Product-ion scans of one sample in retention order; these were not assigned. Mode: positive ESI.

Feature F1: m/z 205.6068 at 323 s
| mz | INTENSITY % |
| :--- | :--- |
| 105.0352 | 100 |
| 147.8512 | 12 |
| 160.9929 | 27 |
| 165.9611 | 16 |
| 170.9649 | 9 |
| 178.9933 | 11 |
| 179.1572 | 9 |
| 188.8874 | 10 |
| 195.0498 | 45 |
| 197.0143 | 20 |
| 203.9350 | 11 |

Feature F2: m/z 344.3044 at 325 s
| mz | INTENSITY % |
| :--- | :--- |
| 168.1343 | 31 |
| 190.9543 | 28 |
| 226.2133 | 26 |
| 265.0138 | 26 |
| 272.8889 | 23 |
| 278.2836 | 35 |
| 284.0136 | 31 |
| 288.2676 | 27 |
| 306.2762 | 22 |
| 307.1369 | 24 |
| 308.2890 | 100 |
| 309.2914 | 64 |
| 325.1819 | 22 |
| 326.3058 | 22 |

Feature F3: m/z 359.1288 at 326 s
| mz | INTENSITY % |
| :--- | :--- |
| 136.9213 | 6 |
| 149.0577 | 18 |
| 150.0630 | 7 |
| 159.0729 | 6 |
| 173.0976 | 7 |
| 174.9351 | 5 |
| 190.9587 | 12 |
| 191.9505 | 6 |
| 208.9719 | 11 |
| 323.1171 | 7 |
| 341.1300 | 100 |
| 342.1416 | 17 |
| 343.1220 | 10 |
| 343.1624 | 23 |

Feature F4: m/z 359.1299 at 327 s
| mz | INTENSITY % |
| :--- | :--- |
| 132.1000 | 11 |
| 149.0567 | 13 |
| 190.9538 | 72 |
| 203.0999 | 15 |
| 208.9649 | 31 |
| 255.2340 | 11 |
| 301.0430 | 12 |
| 305.1118 | 39 |
| 306.1147 | 12 |
| 323.1172 | 28 |
| 341.1260 | 100 |
| 342.1376 | 14 |
| 342.2540 | 16 |
| 347.9516 | 14 |

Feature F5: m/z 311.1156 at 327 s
| mz | INTENSITY % |
| :--- | :--- |
| 174.0533 | 100 |
| 196.1451 | 47 |
| 199.1492 | 75 |
| 209.1108 | 62 |
| 213.0726 | 73 |
| 224.8996 | 68 |
| 236.7790 | 86 |
| 253.0811 | 73 |
| 253.2972 | 69 |
| 268.2699 | 64 |
| 268.9500 | 55 |
| 277.2216 | 62 |
| 293.0049 | 69 |
| 309.2470 | 75 |

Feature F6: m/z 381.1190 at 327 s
| mz | INTENSITY % |
| :--- | :--- |
| 131.9732 | 58 |
| 163.0743 | 61 |
| 169.1193 | 70 |
| 196.9667 | 63 |
| 223.1459 | 71 |
| 228.9684 | 63 |
| 232.9682 | 71 |
| 237.0843 | 70 |
| 244.8427 | 69 |
| 255.1145 | 59 |
| 290.0188 | 62 |
| 339.0907 | 57 |
| 364.1413 | 100 |
| 371.0034 | 60 |

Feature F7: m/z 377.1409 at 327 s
| mz | INTENSITY % |
| :--- | :--- |
| 154.9334 | 26 |
| 201.0497 | 21 |
| 221.1066 | 21 |
| 221.1529 | 18 |
| 231.0504 | 22 |
| 292.1485 | 19 |
| 299.8867 | 25 |
| 320.8902 | 18 |
| 321.3735 | 27 |
| 323.8252 | 19 |
| 341.1316 | 100 |
| 359.1377 | 86 |
| 359.1787 | 17 |
| 361.1486 | 19 |

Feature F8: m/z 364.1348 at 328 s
| mz | INTENSITY % |
| :--- | :--- |
| 136.9208 | 44 |
| 189.0455 | 38 |
| 199.0692 | 32 |
| 209.0769 | 32 |
| 228.8903 | 33 |
| 257.1950 | 32 |
| 271.0844 | 53 |
| 299.1425 | 26 |
| 325.8803 | 61 |
| 341.1322 | 100 |
| 342.1341 | 29 |
| 343.1843 | 35 |
| 359.1464 | 37 |
| 362.1346 | 35 |

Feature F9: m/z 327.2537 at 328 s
| mz | INTENSITY % |
| :--- | :--- |
| 117.0987 | 13 |
| 140.1030 | 16 |
| 143.0881 | 15 |
| 189.0369 | 12 |
| 198.0324 | 11 |
| 205.0415 | 7 |
| 209.0639 | 10 |
| 226.2154 | 100 |
| 227.2205 | 9 |
| 233.1553 | 7 |
| 299.2615 | 11 |
| 308.9365 | 5 |
| 308.9709 | 6 |
| 311.8793 | 8 |

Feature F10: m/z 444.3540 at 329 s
| mz | INTENSITY % |
| :--- | :--- |
| 95.0857 | 28 |
| 135.0471 | 20 |
| 135.1139 | 16 |
| 149.1299 | 16 |
| 175.1537 | 30 |
| 199.1242 | 22 |
| 223.0954 | 20 |
| 271.9240 | 19 |
| 279.8800 | 22 |
| 325.2748 | 100 |
| 335.1771 | 21 |
| 374.1587 | 30 |
| 403.0752 | 16 |
| 407.3691 | 18 |

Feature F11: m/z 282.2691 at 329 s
| mz | INTENSITY % |
| :--- | :--- |
| 93.0706 | 74 |
| 95.0849 | 65 |
| 115.0709 | 67 |
| 183.0876 | 86 |
| 207.0227 | 82 |
| 227.0758 | 59 |
| 239.2335 | 70 |
| 245.0641 | 60 |
| 247.2405 | 100 |
| 248.0862 | 74 |
| 264.2785 | 73 |
| 265.9066 | 79 |
| 271.9241 | 82 |
| 278.9246 | 89 |

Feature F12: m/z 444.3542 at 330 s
| mz | INTENSITY % |
| :--- | :--- |
| 105.0692 | 47 |
| 131.1017 | 49 |
| 179.1790 | 43 |
| 183.1365 | 58 |
| 205.1105 | 50 |
| 233.0787 | 45 |
| 236.9055 | 50 |
| 241.0446 | 51 |
| 253.9127 | 49 |
| 274.1117 | 44 |
| 325.2771 | 100 |
| 340.1471 | 62 |
| 412.7105 | 38 |
| 442.1280 | 39 |

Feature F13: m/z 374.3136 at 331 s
| mz | INTENSITY % |
| :--- | :--- |
| 179.0125 | 9 |
| 191.0319 | 8 |
| 197.0745 | 10 |
| 198.1342 | 10 |
| 203.1333 | 10 |
| 253.1733 | 9 |
| 255.2316 | 100 |
| 256.2357 | 20 |
| 301.8413 | 9 |
| 314.8408 | 8 |
| 321.8973 | 9 |
| 343.6755 | 8 |
| 354.2939 | 8 |
| 360.6534 | 10 |

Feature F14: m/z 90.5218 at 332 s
| mz | INTENSITY % |
| :--- | :--- |
| 79.0201 | 70 |
| 88.0228 | 100 |

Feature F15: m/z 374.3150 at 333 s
| mz | INTENSITY % |
| :--- | :--- |
| 136.0061 | 11 |
| 136.9229 | 16 |
| 165.0053 | 10 |
| 183.0947 | 10 |
| 226.2154 | 12 |
| 255.2296 | 100 |
| 256.2322 | 48 |
| 256.2685 | 10 |
| 263.1372 | 11 |
| 281.1065 | 12 |
| 318.8758 | 12 |
| 354.7926 | 11 |
| 354.9352 | 13 |
| 369.1616 | 11 |

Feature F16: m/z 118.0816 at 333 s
| mz | INTENSITY % |
| :--- | :--- |
| 100.0226 | 24 |
| 100.9860 | 3 |
| 118.0843 | 100 |

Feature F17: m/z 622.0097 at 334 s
| mz | INTENSITY % |
| :--- | :--- |
| 87.0437 | 47 |
| 133.0803 | 65 |
| 286.9292 | 40 |
| 291.9281 | 39 |
| 329.1755 | 37 |
| 406.1477 | 43 |
| 413.9810 | 76 |
| 438.8438 | 49 |
| 461.3232 | 40 |
| 475.9917 | 89 |
| 477.9896 | 43 |
| 506.2789 | 43 |
| 540.0083 | 100 |
| 558.0057 | 40 |

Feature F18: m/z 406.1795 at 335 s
| mz | INTENSITY % |
| :--- | :--- |
| 235.0848 | 8 |
| 250.0037 | 7 |
| 259.0905 | 7 |
| 268.2662 | 15 |
| 293.1065 | 6 |
| 330.2260 | 9 |
| 352.7812 | 8 |
| 388.1822 | 100 |
| 389.1869 | 37 |
| 391.0962 | 12 |
| 392.4193 | 8 |
| 397.8443 | 7 |
| 397.9705 | 8 |
| 404.3139 | 7 |

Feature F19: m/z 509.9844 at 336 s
| mz | INTENSITY % |
| :--- | :--- |
| 103.0728 | 77 |
| 133.0870 | 90 |
| 177.1116 | 68 |
| 186.1185 | 45 |
| 259.0988 | 51 |
| 315.1732 | 34 |
| 391.2320 | 35 |
| 464.0365 | 34 |
| 480.3011 | 34 |
| 498.4904 | 69 |
| 498.9911 | 43 |
| 507.2544 | 36 |
| 507.4965 | 80 |
| 507.9939 | 100 |

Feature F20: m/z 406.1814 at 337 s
| mz | INTENSITY % |
| :--- | :--- |
| 175.9689 | 5 |
| 221.9998 | 6 |
| 241.9372 | 6 |
| 271.1942 | 6 |
| 291.1458 | 7 |
| 294.2055 | 5 |
| 298.2059 | 5 |
| 305.1930 | 5 |
| 330.8748 | 7 |
| 388.1833 | 100 |
| 389.1805 | 19 |
| 390.2088 | 10 |
| 396.0717 | 6 |
| 404.2806 | 11 |

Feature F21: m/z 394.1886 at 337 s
| mz | INTENSITY % |
| :--- | :--- |
| 217.0754 | 75 |
| 221.1154 | 100 |
| 249.1727 | 58 |
| 261.1716 | 89 |
| 277.0044 | 95 |
| 314.8417 | 65 |
| 321.1634 | 70 |
| 331.2197 | 56 |
| 333.1771 | 61 |
| 355.1377 | 92 |
| 364.8644 | 84 |
| 375.0799 | 84 |
| 379.3315 | 96 |
| 388.1915 | 69 |

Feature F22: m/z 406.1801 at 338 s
| mz | INTENSITY % |
| :--- | :--- |
| 201.1620 | 13 |
| 202.1059 | 13 |
| 298.2016 | 12 |
| 303.1431 | 13 |
| 316.6686 | 12 |
| 325.8319 | 13 |
| 332.8600 | 14 |
| 340.0199 | 13 |
| 368.9087 | 12 |
| 372.2121 | 14 |
| 388.1851 | 100 |
| 389.1931 | 29 |
| 390.1754 | 18 |
| 404.2805 | 29 |

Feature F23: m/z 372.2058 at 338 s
| mz | INTENSITY % |
| :--- | :--- |
| 129.0501 | 19 |
| 141.0971 | 26 |
| 162.0198 | 100 |
| 233.0819 | 24 |
| 256.0975 | 23 |
| 258.2757 | 33 |
| 273.0648 | 15 |
| 310.2167 | 21 |
| 333.1164 | 16 |
| 336.0089 | 30 |
| 336.6960 | 25 |
| 346.9486 | 23 |
| 352.1344 | 18 |
| 356.8850 | 19 |

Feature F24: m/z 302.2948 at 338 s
| mz | INTENSITY % |
| :--- | :--- |
| 100.0722 | 37 |
| 111.0485 | 52 |
| 227.0266 | 29 |
| 233.0313 | 49 |
| 238.1244 | 42 |
| 252.9891 | 13 |
| 254.2799 | 20 |
| 255.1496 | 42 |
| 268.8347 | 30 |
| 281.1540 | 38 |
| 284.2922 | 100 |
| 284.7830 | 15 |
| 284.8800 | 16 |
| 285.1791 | 40 |

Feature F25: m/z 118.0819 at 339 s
| mz | INTENSITY % |
| :--- | :--- |
| 100.0257 | 27 |
| 118.0854 | 100 |

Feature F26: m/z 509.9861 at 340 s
| mz | INTENSITY % |
| :--- | :--- |
| 117.0945 | 30 |
| 179.0701 | 34 |
| 205.1433 | 37 |
| 209.1526 | 38 |
| 289.1571 | 32 |
| 297.0580 | 37 |
| 307.1620 | 31 |
| 354.2348 | 33 |
| 398.1307 | 35 |
| 426.8271 | 31 |
| 427.4779 | 32 |
| 498.4813 | 95 |
| 500.0140 | 35 |
| 507.5043 | 100 |

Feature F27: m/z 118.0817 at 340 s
| mz | INTENSITY % |
| :--- | :--- |
| 75.8389 | 3 |
| 118.0857 | 100 |

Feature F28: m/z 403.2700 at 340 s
| mz | INTENSITY % |
| :--- | :--- |
| 99.0779 | 85 |
| 111.0813 | 87 |
| 175.1488 | 64 |
| 184.1230 | 67 |
| 189.1332 | 100 |
| 245.0667 | 98 |
| 261.1590 | 86 |
| 263.1238 | 81 |
| 342.2345 | 74 |
| 353.9650 | 82 |
| 358.9273 | 67 |
| 385.2689 | 64 |
| 389.8467 | 74 |
| 392.0126 | 85 |

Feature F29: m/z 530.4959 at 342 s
| mz | INTENSITY % |
| :--- | :--- |
| 89.0602 | 43 |
| 111.0723 | 42 |
| 114.1253 | 40 |
| 147.1019 | 36 |
| 224.8892 | 36 |
| 239.1682 | 40 |
| 287.1104 | 45 |
| 349.1986 | 42 |
| 432.3385 | 43 |
| 476.1284 | 43 |
| 498.6714 | 46 |
| 507.4880 | 100 |
| 511.0068 | 56 |
| 528.3930 | 38 |

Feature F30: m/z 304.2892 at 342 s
| mz | INTENSITY % |
| :--- | :--- |
| 91.0533 | 55 |
| 92.0552 | 11 |
| 97.1004 | 7 |
| 131.0801 | 5 |
| 192.1102 | 12 |
| 193.0844 | 13 |
| 212.2351 | 100 |
| 290.9060 | 9 |

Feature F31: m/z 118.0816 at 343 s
| mz | INTENSITY % |
| :--- | :--- |
| 118.0056 | 18 |
| 118.0295 | 14 |
| 118.0842 | 100 |
| 118.1667 | 3 |
| 118.4022 | 4 |

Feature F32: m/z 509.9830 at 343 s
| mz | INTENSITY % |
| :--- | :--- |
| 94.0735 | 40 |
| 133.0846 | 100 |
| 229.2511 | 49 |
| 233.0727 | 48 |
| 274.8853 | 40 |
| 277.0918 | 59 |
| 321.9423 | 43 |
| 340.9119 | 77 |
| 416.9812 | 49 |
| 463.3775 | 46 |
| 498.4963 | 50 |
| 507.4984 | 74 |
| 507.5503 | 59 |
| 507.9915 | 44 |

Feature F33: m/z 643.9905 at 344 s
| mz | INTENSITY % |
| :--- | :--- |
| 87.0455 | 60 |
| 89.0578 | 67 |
| 113.0577 | 43 |
| 133.0847 | 63 |
| 177.1122 | 100 |
| 178.0706 | 42 |
| 190.1171 | 52 |
| 233.0663 | 45 |
| 275.9764 | 52 |
| 288.2025 | 47 |
| 484.2816 | 43 |
| 537.4941 | 48 |
| 588.9597 | 49 |
| 642.4048 | 65 |

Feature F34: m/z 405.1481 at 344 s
| mz | INTENSITY % |
| :--- | :--- |
| 159.0379 | 20 |
| 175.9270 | 22 |
| 223.9261 | 30 |
| 270.2508 | 24 |
| 311.8411 | 22 |
| 347.1121 | 25 |
| 353.8352 | 47 |
| 359.3675 | 24 |
| 364.8593 | 30 |
| 369.1468 | 27 |
| 376.8671 | 30 |
| 384.8760 | 25 |
| 387.1479 | 100 |
| 388.1603 | 28 |

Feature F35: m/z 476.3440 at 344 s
| mz | INTENSITY % |
| :--- | :--- |
| 101.0598 | 62 |
| 133.0852 | 73 |
| 161.0598 | 77 |
| 169.0946 | 81 |
| 215.1237 | 100 |
| 237.1289 | 76 |
| 242.2172 | 63 |
| 313.0034 | 63 |
| 323.2286 | 66 |
| 369.8748 | 62 |
| 423.1626 | 80 |
| 440.8878 | 65 |
| 461.1967 | 77 |
| 461.7281 | 67 |

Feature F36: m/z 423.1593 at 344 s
| mz | INTENSITY % |
| :--- | :--- |
| 146.0642 | 5 |
| 277.0064 | 9 |
| 308.9078 | 5 |
| 320.2913 | 8 |
| 351.1257 | 22 |
| 361.3575 | 6 |
| 369.1446 | 8 |
| 370.1446 | 7 |
| 376.0154 | 5 |
| 387.1508 | 24 |
| 388.1577 | 7 |
| 405.1606 | 100 |
| 406.1596 | 31 |
| 421.3178 | 7 |

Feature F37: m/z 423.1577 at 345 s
| mz | INTENSITY % |
| :--- | :--- |
| 223.9763 | 6 |
| 258.9994 | 5 |
| 259.9998 | 4 |
| 277.0055 | 7 |
| 351.1320 | 8 |
| 357.1417 | 6 |
| 369.1383 | 10 |
| 370.1517 | 5 |
| 387.1531 | 6 |
| 388.1541 | 7 |
| 405.1617 | 100 |
| 406.1608 | 15 |
| 407.1555 | 5 |
| 421.1353 | 5 |

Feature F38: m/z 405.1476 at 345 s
| mz | INTENSITY % |
| :--- | :--- |
| 213.1631 | 21 |
| 223.9756 | 19 |
| 245.9851 | 16 |
| 264.0159 | 20 |
| 270.2404 | 19 |
| 295.1535 | 18 |
| 323.1883 | 18 |
| 350.8360 | 15 |
| 351.1275 | 100 |
| 352.1305 | 38 |
| 369.1400 | 33 |
| 370.1518 | 37 |
| 385.1782 | 20 |
| 387.1462 | 48 |

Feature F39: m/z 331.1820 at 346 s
| mz | INTENSITY % |
| :--- | :--- |
| 91.0548 | 93 |
| 92.0570 | 49 |
| 95.0843 | 46 |
| 105.0515 | 38 |
| 154.0666 | 75 |
| 156.8983 | 43 |
| 266.9505 | 42 |
| 283.0299 | 38 |
| 295.1690 | 34 |
| 310.9159 | 46 |
| 313.1836 | 100 |
| 313.2117 | 34 |
| 313.2420 | 49 |
| 329.1690 | 42 |

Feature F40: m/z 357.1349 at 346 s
| mz | INTENSITY % |
| :--- | :--- |
| 110.1035 | 97 |
| 174.9394 | 73 |
| 185.0892 | 70 |
| 237.0793 | 51 |
| 240.9911 | 50 |
| 268.8811 | 54 |
| 282.2878 | 53 |
| 284.8871 | 41 |
| 297.2063 | 72 |
| 310.9025 | 54 |
| 330.8699 | 42 |
| 341.2483 | 52 |
| 354.0191 | 57 |
| 355.1448 | 100 |

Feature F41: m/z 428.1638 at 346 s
| mz | INTENSITY % |
| :--- | :--- |
| 207.0747 | 41 |
| 343.7867 | 48 |
| 351.1284 | 50 |
| 357.1054 | 38 |
| 369.1304 | 61 |
| 373.1235 | 38 |
| 387.6603 | 41 |
| 405.1513 | 77 |
| 406.1676 | 87 |
| 407.6664 | 45 |
| 411.1443 | 52 |
| 423.1699 | 100 |
| 424.1754 | 38 |
| 425.1673 | 43 |

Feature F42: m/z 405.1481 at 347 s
| mz | INTENSITY % |
| :--- | :--- |
| 222.9716 | 48 |
| 243.1578 | 37 |
| 258.9981 | 34 |
| 259.9941 | 44 |
| 277.0066 | 52 |
| 278.1354 | 30 |
| 301.1761 | 34 |
| 316.8171 | 39 |
| 351.1285 | 99 |
| 367.1395 | 25 |
| 369.1407 | 63 |
| 385.1537 | 47 |
| 387.1502 | 100 |
| 403.2860 | 28 |

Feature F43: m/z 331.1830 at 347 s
| mz | INTENSITY % |
| :--- | :--- |
| 91.0535 | 23 |
| 141.0013 | 32 |
| 197.0453 | 20 |
| 199.0685 | 25 |
| 233.8981 | 21 |
| 240.9858 | 30 |
| 253.2121 | 52 |
| 273.0879 | 17 |
| 276.1938 | 19 |
| 290.2444 | 24 |
| 312.8705 | 16 |
| 313.1864 | 100 |
| 314.1783 | 16 |
| 329.2083 | 24 |

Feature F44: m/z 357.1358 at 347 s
| mz | INTENSITY % |
| :--- | :--- |
| 129.0483 | 14 |
| 190.9532 | 18 |
| 197.9306 | 33 |
| 248.1385 | 23 |
| 253.1815 | 20 |
| 263.0812 | 23 |
| 263.1378 | 22 |
| 282.2770 | 14 |
| 288.9145 | 12 |
| 308.9207 | 15 |
| 311.8734 | 20 |
| 339.2822 | 13 |
| 348.0316 | 18 |
| 355.1549 | 100 |

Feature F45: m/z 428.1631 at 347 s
| mz | INTENSITY % |
| :--- | :--- |
| 181.0901 | 17 |
| 218.1044 | 18 |
| 240.9823 | 28 |
| 262.9687 | 16 |
| 351.1237 | 16 |
| 369.1398 | 27 |
| 387.1590 | 25 |
| 388.1409 | 31 |
| 405.1636 | 70 |
| 406.1707 | 30 |
| 409.1552 | 25 |
| 423.1700 | 100 |
| 424.1694 | 17 |
| 425.1751 | 20 |

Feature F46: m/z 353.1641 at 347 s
| mz | INTENSITY % |
| :--- | :--- |
| 140.0371 | 58 |
| 223.0547 | 72 |
| 235.1208 | 63 |
| 242.1385 | 50 |
| 254.2534 | 64 |
| 283.0882 | 42 |
| 311.1787 | 71 |
| 332.2255 | 53 |
| 335.1680 | 78 |
| 337.1275 | 100 |
| 337.2383 | 92 |
| 337.8946 | 60 |
| 338.1022 | 70 |
| 351.1246 | 52 |

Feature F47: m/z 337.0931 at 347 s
| mz | INTENSITY % |
| :--- | :--- |
| 93.0701 | 76 |
| 182.7909 | 17 |
| 210.8405 | 52 |
| 255.2249 | 10 |
| 335.2183 | 100 |

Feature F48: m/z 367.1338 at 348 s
| mz | INTENSITY % |
| :--- | :--- |
| 87.0423 | 35 |
| 193.9445 | 30 |
| 225.1668 | 27 |
| 231.1232 | 27 |
| 243.1615 | 98 |
| 248.9331 | 31 |
| 259.1575 | 31 |
| 261.1690 | 52 |
| 285.1732 | 29 |
| 287.1951 | 71 |
| 288.1958 | 33 |
| 305.1970 | 100 |
| 349.1318 | 60 |
| 365.1375 | 26 |

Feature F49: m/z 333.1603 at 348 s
| mz | INTENSITY % |
| :--- | :--- |
| 181.0160 | 8 |
| 182.9370 | 10 |
| 219.0538 | 9 |
| 225.1062 | 8 |
| 253.2125 | 100 |
| 254.2189 | 18 |
| 268.9426 | 7 |
| 294.2434 | 14 |
| 301.0764 | 7 |
| 313.1795 | 8 |
| 314.1849 | 11 |
| 317.0456 | 6 |
| 325.0082 | 10 |
| 331.2011 | 26 |

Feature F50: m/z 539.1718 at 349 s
| mz | INTENSITY % |
| :--- | :--- |
| 146.0952 | 100 |
| 166.0841 | 72 |
| 177.1087 | 74 |
| 177.9361 | 68 |
| 202.1091 | 72 |
| 254.1693 | 72 |
| 264.8428 | 72 |
| 335.1942 | 61 |
| 420.3795 | 63 |
| 479.2983 | 61 |
| 501.5077 | 75 |
| 504.3346 | 68 |
| 507.4887 | 77 |
| 535.7546 | 71 |

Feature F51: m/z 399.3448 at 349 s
| mz | INTENSITY % |
| :--- | :--- |
| 296.2938 | 100 |
| 297.2980 | 21 |

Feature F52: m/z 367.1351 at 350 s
| mz | INTENSITY % |
| :--- | :--- |
| 135.0790 | 21 |
| 172.1249 | 20 |
| 213.0455 | 25 |
| 241.1446 | 23 |
| 243.1720 | 46 |
| 259.1613 | 28 |
| 269.1776 | 55 |
| 279.1458 | 23 |
| 279.1869 | 26 |
| 287.1884 | 100 |
| 287.2518 | 19 |
| 288.1848 | 28 |
| 305.1948 | 73 |
| 323.2109 | 25 |

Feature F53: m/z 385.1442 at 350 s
| mz | INTENSITY % |
| :--- | :--- |
| 223.1379 | 21 |
| 225.1543 | 28 |
| 243.1646 | 36 |
| 252.1329 | 27 |
| 261.1683 | 29 |
| 269.1773 | 34 |
| 279.1802 | 27 |
| 287.1822 | 34 |
| 323.2125 | 20 |
| 349.1393 | 61 |
| 367.1461 | 100 |
| 368.1444 | 22 |
| 369.1441 | 34 |
| 383.2705 | 19 |

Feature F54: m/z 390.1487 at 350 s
| mz | INTENSITY % |
| :--- | :--- |
| 233.0614 | 94 |
| 254.2462 | 68 |
| 269.2554 | 94 |
| 287.1908 | 83 |
| 292.1708 | 73 |
| 302.9170 | 98 |
| 316.1428 | 80 |
| 342.8780 | 93 |
| 344.1901 | 81 |
| 351.8988 | 100 |
| 371.2065 | 66 |
| 378.0176 | 75 |
| 385.1541 | 83 |
| 387.0178 | 90 |

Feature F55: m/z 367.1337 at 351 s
| mz | INTENSITY % |
| :--- | :--- |
| 226.1252 | 26 |
| 243.1588 | 67 |
| 255.1649 | 33 |
| 259.1566 | 29 |
| 261.1684 | 39 |
| 267.1613 | 27 |
| 279.1765 | 41 |
| 283.0103 | 38 |
| 287.1883 | 100 |
| 305.1939 | 54 |
| 350.0758 | 26 |
| 351.2505 | 40 |
| 355.0347 | 39 |
| 364.1954 | 35 |

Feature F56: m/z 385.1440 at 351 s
| mz | INTENSITY % |
| :--- | :--- |
| 225.1432 | 34 |
| 228.1578 | 18 |
| 241.1485 | 17 |
| 243.1709 | 29 |
| 259.1487 | 20 |
| 261.1693 | 18 |
| 262.1770 | 17 |
| 269.1784 | 27 |
| 287.1834 | 56 |
| 302.2105 | 17 |
| 305.1881 | 28 |
| 349.1397 | 30 |
| 367.1448 | 100 |
| 368.8592 | 18 |

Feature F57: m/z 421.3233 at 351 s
| mz | INTENSITY % |
| :--- | :--- |
| 126.0526 | 14 |
| 139.0914 | 19 |
| 149.1021 | 15 |
| 167.0050 | 17 |
| 236.9940 | 12 |
| 296.2945 | 16 |
| 319.1905 | 12 |
| 351.1282 | 26 |
| 363.3234 | 28 |
| 369.6668 | 13 |
| 387.1581 | 28 |
| 390.4782 | 22 |
| 393.8868 | 13 |
| 405.1624 | 100 |

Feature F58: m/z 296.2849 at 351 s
| mz | INTENSITY % |
| :--- | :--- |
| 98.1029 | 100 |
| 195.0185 | 57 |
| 235.1569 | 69 |
| 237.1583 | 90 |
| 249.8806 | 83 |
| 264.1401 | 49 |
| 272.0945 | 64 |
| 274.0688 | 80 |
| 277.2147 | 35 |
| 287.9304 | 72 |

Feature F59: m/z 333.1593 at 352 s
| mz | INTENSITY % |
| :--- | :--- |
| 219.0589 | 25 |
| 222.9137 | 35 |
| 253.2133 | 83 |
| 258.8627 | 35 |
| 263.0999 | 19 |
| 310.9169 | 100 |
| 313.1806 | 42 |
| 323.8875 | 16 |
| 323.9682 | 33 |
| 324.3054 | 5 |
| 331.1412 | 22 |
| 331.2099 | 49 |

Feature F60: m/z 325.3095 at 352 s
| mz | INTENSITY % |
| :--- | :--- |
| 97.1031 | 59 |
| 135.0663 | 58 |
| 177.1714 | 55 |
| 202.1058 | 64 |
| 226.2194 | 100 |
| 227.2127 | 35 |
| 251.1945 | 38 |
| 275.9061 | 76 |
| 288.9576 | 37 |
| 289.1503 | 53 |
| 296.3008 | 44 |
| 306.1286 | 39 |
| 307.2492 | 44 |
| 308.9133 | 42 |

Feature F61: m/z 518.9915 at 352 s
| mz | INTENSITY % |
| :--- | :--- |
| 134.0904 | 18 |
| 205.1448 | 19 |
| 238.1389 | 22 |
| 279.1997 | 18 |
| 299.9226 | 16 |
| 321.9251 | 23 |
| 395.6797 | 19 |
| 397.2363 | 17 |
| 398.8600 | 20 |
| 426.5081 | 18 |
| 498.4854 | 42 |
| 507.4988 | 100 |
| 517.3367 | 46 |
| 517.3786 | 20 |

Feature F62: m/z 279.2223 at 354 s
| mz | INTENSITY % |
| :--- | :--- |
| 81.0692 | 50 |
| 95.0856 | 95 |
| 98.0983 | 32 |
| 109.0987 | 42 |
| 123.1191 | 93 |
| 137.1328 | 100 |
| 156.9603 | 31 |
| 161.1284 | 34 |
| 195.1365 | 35 |
| 196.1420 | 35 |
| 201.1632 | 34 |
| 209.1484 | 49 |
| 211.9641 | 43 |
| 243.2077 | 57 |

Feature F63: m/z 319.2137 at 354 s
| mz | INTENSITY % |
| :--- | :--- |
| 173.1236 | 67 |
| 215.8831 | 45 |
| 224.8888 | 10 |
| 230.0723 | 30 |
| 233.2483 | 23 |
| 241.9404 | 37 |
| 301.2182 | 100 |
| 302.2150 | 51 |
| 303.2221 | 18 |

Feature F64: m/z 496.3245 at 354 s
| mz | INTENSITY % |
| :--- | :--- |
| 133.0835 | 12 |
| 177.0234 | 12 |
| 184.0718 | 100 |
| 314.0906 | 11 |
| 349.8396 | 14 |
| 358.2856 | 15 |
| 395.1892 | 13 |
| 398.8492 | 15 |
| 405.1824 | 12 |
| 419.1327 | 24 |
| 443.9839 | 14 |
| 459.3393 | 12 |
| 481.3560 | 17 |
| 493.2958 | 11 |

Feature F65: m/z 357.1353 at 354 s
| mz | INTENSITY % |
| :--- | :--- |
| 187.0781 | 100 |
| 203.1289 | 71 |
| 209.0607 | 75 |
| 216.1966 | 68 |
| 247.9350 | 69 |
| 257.0928 | 57 |
| 292.9001 | 75 |
| 293.0550 | 69 |
| 296.2882 | 64 |
| 308.9026 | 87 |
| 316.1591 | 66 |
| 317.1411 | 60 |
| 337.2220 | 80 |
| 339.3051 | 64 |

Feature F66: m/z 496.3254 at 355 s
| mz | INTENSITY % |
| :--- | :--- |
| 105.1062 | 17 |
| 125.0672 | 28 |
| 133.0840 | 26 |
| 145.0837 | 18 |
| 184.0717 | 100 |
| 215.0355 | 21 |
| 258.1149 | 20 |
| 283.1541 | 21 |
| 317.1815 | 33 |
| 326.8593 | 23 |
| 337.2803 | 20 |
| 369.1119 | 18 |
| 425.2183 | 18 |
| 462.8483 | 20 |

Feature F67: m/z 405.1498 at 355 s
| mz | INTENSITY % |
| :--- | :--- |
| 99.0804 | 33 |
| 190.1295 | 37 |
| 191.1409 | 30 |
| 232.1071 | 38 |
| 270.2385 | 37 |
| 331.2128 | 31 |
| 351.1258 | 91 |
| 369.1448 | 54 |
| 371.2050 | 30 |
| 386.1777 | 28 |
| 387.1514 | 100 |
| 388.1511 | 65 |
| 389.1495 | 39 |
| 403.2818 | 29 |

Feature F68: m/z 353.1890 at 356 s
| mz | INTENSITY % |
| :--- | :--- |
| 95.0875 | 19 |
| 102.0623 | 21 |
| 177.0374 | 16 |
| 186.9171 | 14 |
| 199.0585 | 15 |
| 233.0471 | 14 |
| 251.0522 | 18 |
| 258.2336 | 14 |
| 262.2969 | 16 |
| 317.1760 | 29 |
| 326.9003 | 17 |
| 334.1826 | 14 |
| 335.1873 | 100 |
| 336.1997 | 34 |

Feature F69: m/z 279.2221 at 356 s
| mz | INTENSITY % |
| :--- | :--- |
| 81.0696 | 31 |
| 95.0843 | 100 |
| 96.0869 | 24 |
| 109.1007 | 38 |
| 123.1145 | 25 |
| 137.1320 | 73 |
| 151.1438 | 27 |
| 153.0923 | 21 |
| 173.1329 | 29 |
| 187.1455 | 21 |
| 191.1395 | 24 |
| 195.1344 | 24 |
| 209.1536 | 20 |
| 261.2243 | 27 |

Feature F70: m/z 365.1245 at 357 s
| mz | INTENSITY % |
| :--- | :--- |
| 99.0374 | 27 |
| 105.0558 | 26 |
| 135.0632 | 100 |
| 211.2047 | 39 |
| 212.2177 | 32 |
| 253.1225 | 25 |
| 266.0642 | 33 |
| 280.9322 | 29 |
| 297.8995 | 26 |
| 300.8886 | 30 |
| 331.1432 | 32 |
| 345.0024 | 21 |
| 345.2599 | 19 |
| 347.2633 | 34 |

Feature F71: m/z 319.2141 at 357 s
| mz | INTENSITY % |
| :--- | :--- |
| 90.0798 | 59 |
| 125.0974 | 47 |
| 232.9285 | 44 |
| 254.8934 | 47 |
| 268.9177 | 55 |
| 290.8962 | 43 |
| 301.2083 | 100 |
| 302.2222 | 32 |
| 303.2377 | 49 |
| 306.9051 | 65 |
| 307.9157 | 72 |
| 309.9079 | 43 |
| 317.1739 | 39 |
| 317.2810 | 88 |

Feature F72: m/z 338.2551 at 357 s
| mz | INTENSITY % |
| :--- | :--- |
| 119.0323 | 78 |
| 129.0529 | 49 |
| 133.0625 | 71 |
| 169.0241 | 51 |
| 227.0627 | 69 |
| 251.1546 | 87 |
| 260.9123 | 63 |
| 291.2010 | 91 |
| 311.2296 | 48 |
| 313.1381 | 47 |
| 318.9285 | 43 |
| 319.1043 | 56 |
| 326.9106 | 53 |
| 334.6766 | 100 |

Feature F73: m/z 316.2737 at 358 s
| mz | INTENSITY % |
| :--- | :--- |
| 93.0668 | 33 |
| 106.0836 | 100 |
| 143.1026 | 35 |
| 149.0542 | 95 |
| 171.0998 | 38 |
| 181.0862 | 41 |
| 194.0833 | 34 |
| 231.8918 | 34 |
| 251.9103 | 73 |
| 266.8972 | 41 |
| 273.9248 | 56 |
| 292.1290 | 34 |
| 297.8972 | 45 |
| 298.2746 | 36 |

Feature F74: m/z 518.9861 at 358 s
| mz | INTENSITY % |
| :--- | :--- |
| 133.0861 | 31 |
| 192.9367 | 27 |
| 209.1528 | 22 |
| 310.1102 | 18 |
| 344.8901 | 21 |
| 451.5014 | 19 |
| 498.4923 | 55 |
| 498.5970 | 20 |
| 498.9879 | 18 |
| 507.4953 | 69 |
| 509.9956 | 23 |
| 516.3729 | 36 |
| 517.3223 | 100 |
| 517.3640 | 32 |

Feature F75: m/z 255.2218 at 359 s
| mz | INTENSITY % |
| :--- | :--- |
| 95.0825 | 30 |
| 99.1090 | 16 |
| 109.0986 | 15 |
| 121.1011 | 21 |
| 143.0945 | 23 |
| 167.1432 | 33 |
| 177.1611 | 17 |
| 181.1737 | 12 |
| 195.1803 | 25 |
| 219.2083 | 66 |
| 227.1308 | 13 |
| 235.9511 | 16 |
| 237.2206 | 100 |
| 243.1461 | 21 |

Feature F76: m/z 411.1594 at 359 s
| mz | INTENSITY % |
| :--- | :--- |
| 241.0736 | 28 |
| 243.1624 | 64 |
| 243.2180 | 29 |
| 259.1542 | 35 |
| 261.1713 | 48 |
| 269.1850 | 29 |
| 287.1867 | 51 |
| 331.2183 | 100 |
| 332.2162 | 31 |
| 349.2277 | 28 |
| 350.2314 | 54 |
| 393.1649 | 89 |
| 393.2154 | 40 |
| 395.1534 | 27 |

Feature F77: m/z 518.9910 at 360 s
| mz | INTENSITY % |
| :--- | :--- |
| 117.0934 | 17 |
| 133.0854 | 39 |
| 146.0927 | 18 |
| 250.8630 | 14 |
| 251.1974 | 18 |
| 264.1900 | 15 |
| 386.4741 | 21 |
| 391.7774 | 18 |
| 400.0599 | 19 |
| 453.1548 | 14 |
| 498.9937 | 15 |
| 507.5028 | 38 |
| 508.0231 | 35 |
| 517.3427 | 100 |

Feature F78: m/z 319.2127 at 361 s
| mz | INTENSITY % |
| :--- | :--- |
| 123.0782 | 29 |
| 162.1310 | 40 |
| 205.9152 | 63 |
| 210.9926 | 100 |
| 214.9207 | 98 |
| 221.1551 | 68 |
| 223.9273 | 92 |
| 231.0528 | 76 |
| 297.0335 | 40 |
| 299.9039 | 62 |
| 300.8675 | 46 |
| 301.2183 | 36 |
| 302.2154 | 47 |
| 308.9059 | 35 |

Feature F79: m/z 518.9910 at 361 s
| mz | INTENSITY % |
| :--- | :--- |
| 187.1317 | 16 |
| 313.1387 | 13 |
| 330.0970 | 11 |
| 345.2486 | 14 |
| 401.1544 | 12 |
| 425.8223 | 11 |
| 452.0053 | 14 |
| 463.2360 | 20 |
| 487.7868 | 12 |
| 498.4916 | 53 |
| 507.4866 | 16 |
| 507.5952 | 14 |
| 517.3314 | 100 |
| 517.3878 | 12 |

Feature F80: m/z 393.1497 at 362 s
| mz | INTENSITY % |
| :--- | :--- |
| 155.0186 | 44 |
| 167.0248 | 36 |
| 242.1406 | 27 |
| 269.2366 | 35 |
| 279.1787 | 28 |
| 287.1891 | 100 |
| 293.1672 | 52 |
| 299.9007 | 32 |
| 311.2020 | 36 |
| 331.2158 | 70 |
| 332.2167 | 35 |
| 335.1830 | 32 |
| 354.9911 | 33 |
| 391.1685 | 35 |

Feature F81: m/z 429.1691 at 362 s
| mz | INTENSITY % |
| :--- | :--- |
| 91.0561 | 13 |
| 111.0762 | 14 |
| 167.0479 | 14 |
| 223.1305 | 12 |
| 243.1610 | 12 |
| 249.1911 | 15 |
| 259.1570 | 14 |
| 261.1843 | 12 |
| 333.1903 | 12 |
| 369.8685 | 14 |
| 411.1705 | 100 |
| 412.1931 | 12 |
| 412.2208 | 16 |
| 413.1745 | 21 |

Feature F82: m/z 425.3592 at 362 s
| mz | INTENSITY % |
| :--- | :--- |
| 115.9817 | 21 |
| 167.0658 | 15 |
| 188.0978 | 14 |
| 199.0236 | 17 |
| 209.1389 | 13 |
| 269.1785 | 16 |
| 297.0763 | 18 |
| 320.8769 | 23 |
| 322.3090 | 100 |
| 323.0790 | 20 |
| 323.3012 | 14 |
| 373.2311 | 16 |
| 392.0258 | 21 |
| 402.4382 | 21 |

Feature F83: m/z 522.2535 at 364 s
| mz | INTENSITY % |
| :--- | :--- |
| 184.0748 | 33 |
| 270.1782 | 27 |
| 279.0417 | 44 |
| 288.1872 | 22 |
| 360.2171 | 100 |
| 360.7657 | 25 |
| 361.2236 | 25 |
| 428.1807 | 22 |
| 441.2317 | 37 |
| 441.7423 | 28 |
| 498.4927 | 34 |
| 507.4914 | 50 |
| 519.3898 | 23 |
| 520.0242 | 25 |

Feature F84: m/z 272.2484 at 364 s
| mz | INTENSITY % |
| :--- | :--- |
| 107.0834 | 32 |
| 141.1538 | 30 |
| 153.1306 | 32 |
| 157.1205 | 34 |
| 177.1565 | 36 |
| 211.2125 | 72 |
| 216.0231 | 32 |
| 219.2138 | 100 |
| 224.9018 | 38 |
| 237.2146 | 32 |
| 255.2342 | 48 |
| 255.9510 | 33 |
| 256.2417 | 31 |
| 270.3166 | 79 |

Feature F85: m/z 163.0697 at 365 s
| mz | INTENSITY % |
| :--- | :--- |
| 84.9617 | 68 |
| 105.0302 | 100 |
| 109.0657 | 34 |
| 143.9945 | 66 |
| 153.0193 | 18 |

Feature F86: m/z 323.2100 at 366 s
| mz | INTENSITY % |
| :--- | :--- |
| 205.1988 | 44 |
| 226.2160 | 56 |
| 243.9430 | 100 |
| 256.8098 | 37 |
| 273.1056 | 81 |
| 311.7914 | 38 |

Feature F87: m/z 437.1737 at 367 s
| mz | INTENSITY % |
| :--- | :--- |
| 243.1612 | 10 |
| 261.1749 | 30 |
| 269.1826 | 14 |
| 287.1893 | 11 |
| 295.0145 | 11 |
| 331.2205 | 9 |
| 365.1466 | 10 |
| 375.2398 | 28 |
| 376.2494 | 8 |
| 383.1555 | 25 |
| 384.1634 | 9 |
| 401.1614 | 35 |
| 419.1784 | 100 |
| 420.1798 | 20 |

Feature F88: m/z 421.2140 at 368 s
| mz | INTENSITY % |
| :--- | :--- |
| 105.0680 | 4 |
| 141.0928 | 5 |
| 146.9796 | 14 |
| 205.0893 | 4 |
| 277.0058 | 10 |
| 295.0156 | 7 |
| 321.1434 | 11 |
| 341.2626 | 100 |
| 342.2668 | 23 |
| 343.2716 | 11 |
| 383.1600 | 8 |
| 401.1682 | 11 |
| 419.1769 | 39 |
| 419.3893 | 5 |

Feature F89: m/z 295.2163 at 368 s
| mz | INTENSITY % |
| :--- | :--- |
| 117.0969 | 5 |
| 123.1137 | 7 |
| 133.0980 | 6 |
| 135.1162 | 6 |
| 137.1310 | 5 |
| 147.1156 | 7 |
| 151.1099 | 6 |
| 165.0926 | 7 |
| 165.1170 | 6 |
| 188.9731 | 5 |
| 217.1985 | 7 |
| 259.2084 | 6 |
| 277.2146 | 100 |
| 278.2173 | 13 |

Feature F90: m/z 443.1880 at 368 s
| mz | INTENSITY % |
| :--- | :--- |
| 229.1457 | 28 |
| 277.0222 | 33 |
| 324.1309 | 26 |
| 361.2829 | 31 |
| 363.3054 | 68 |
| 385.1622 | 26 |
| 401.1638 | 31 |
| 419.1750 | 100 |
| 419.7158 | 34 |
| 427.2975 | 27 |
| 437.1882 | 84 |
| 438.1893 | 51 |
| 439.1875 | 28 |
| 441.1790 | 30 |

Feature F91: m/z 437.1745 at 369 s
| mz | INTENSITY % |
| :--- | :--- |
| 277.0093 | 5 |
| 353.1681 | 5 |
| 357.2304 | 6 |
| 365.1480 | 12 |
| 371.1645 | 5 |
| 383.1556 | 17 |
| 384.1675 | 9 |
| 399.2086 | 6 |
| 401.1685 | 22 |
| 419.0731 | 6 |
| 419.1781 | 100 |
| 419.4583 | 5 |
| 420.1931 | 10 |
| 421.1651 | 6 |

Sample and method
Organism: Homo sapiens
Acquired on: maXis
Preparation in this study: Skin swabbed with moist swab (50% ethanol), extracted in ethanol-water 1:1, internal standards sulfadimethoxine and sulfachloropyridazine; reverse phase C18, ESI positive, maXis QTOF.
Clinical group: healthy
Material: facial skin swab
Extract: ethanol-water 1:1
Method: C18 reverse phase, ESI positive, maXis
Title: Shiseido skin samples
Keywords: skin, beauty products
